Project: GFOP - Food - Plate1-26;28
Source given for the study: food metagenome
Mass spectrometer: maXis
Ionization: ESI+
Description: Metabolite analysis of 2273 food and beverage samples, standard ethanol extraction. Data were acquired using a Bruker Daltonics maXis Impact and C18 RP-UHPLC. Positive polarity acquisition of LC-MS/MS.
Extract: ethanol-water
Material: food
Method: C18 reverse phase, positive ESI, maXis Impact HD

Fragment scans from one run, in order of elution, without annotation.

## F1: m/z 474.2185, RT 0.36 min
133.105 (8), 133.060 (13), 132.101 (100), 127.038 (2), 86.096 (35)

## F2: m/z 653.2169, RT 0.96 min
447.139 (7), 279.064 (6), 206.102 (4), 205.097 (38), 189.071 (11), 188.069 (100), 159.093 (5), 146.060 (10)

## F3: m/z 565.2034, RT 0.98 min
383.095 (6), 206.098 (3), 205.097 (25), 189.073 (12), 188.070 (100), 159.090 (3), 146.058 (8)

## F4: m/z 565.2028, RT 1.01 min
383.097 (14), 206.100 (4), 205.096 (30), 189.073 (17), 188.070 (100), 146.059 (7)

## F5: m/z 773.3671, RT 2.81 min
773.366 (15), 474.216 (9), 402.207 (4), 401.205 (8), 383.192 (4), 374.174 (17), 373.171 (100), 358.164 (3), 356.139 (8), 300.157 (7), 276.123 (4), 259.090 (5), 258.109 (7), 227.124 (4), 226.117 (25), 215.137 (4), 187.069 (3), 86.097 (6)

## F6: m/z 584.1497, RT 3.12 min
527.136 (8), 525.156 (11), 501.090 (4), 462.129 (16), 461.127 (100), 459.084 (4), 455.113 (11), 443.117 (10), 400.126 (3), 399.126 (30), 330.084 (3), 329.084 (26), 317.084 (8), 299.073 (5), 267.084 (5), 185.042 (9), 149.016 (4), 127.038 (17)

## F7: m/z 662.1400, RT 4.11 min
662.140 (9), 622.029 (7), 481.095 (7), 456.083 (17), 455.079 (100), 437.065 (9), 413.067 (6), 395.059 (7), 275.037 (14), 257.026 (5), 230.051 (8), 229.045 (52), 208.066 (6), 207.064 (58), 204.035 (5), 203.031 (54), 181.048 (21), 175.037 (21)

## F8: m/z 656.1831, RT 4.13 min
653.235 (5), 455.080 (15), 413.071 (4), 271.058 (5), 243.024 (9), 239.025 (4), 229.047 (5), 209.078 (6), 208.066 (17), 207.064 (100), 203.033 (7), 181.048 (27), 177.055 (19), 176.041 (6), 175.038 (32)

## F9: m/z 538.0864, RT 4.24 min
497.112 (8), 455.095 (8), 363.043 (4), 294.044 (13), 293.041 (100), 272.062 (6), 271.060 (17), 181.048 (7)

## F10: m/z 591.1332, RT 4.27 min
461.170 (5), 325.096 (5), 286.080 (6), 285.077 (6), 281.067 (6), 257.067 (9), 182.050 (7), 181.049 (82), 179.061 (4), 178.058 (13), 177.054 (100), 153.056 (5), 149.065 (5), 146.032 (4), 145.028 (22), 133.052 (4)

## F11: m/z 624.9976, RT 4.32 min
623.031 (17), 622.029 (100), 558.017 (4), 540.006 (10), 477.987 (4), 475.994 (2), 455.987 (2), 177.053 (3)

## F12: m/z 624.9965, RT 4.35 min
623.032 (18), 622.029 (100), 558.018 (5), 540.007 (10), 477.990 (3), 475.993 (3)
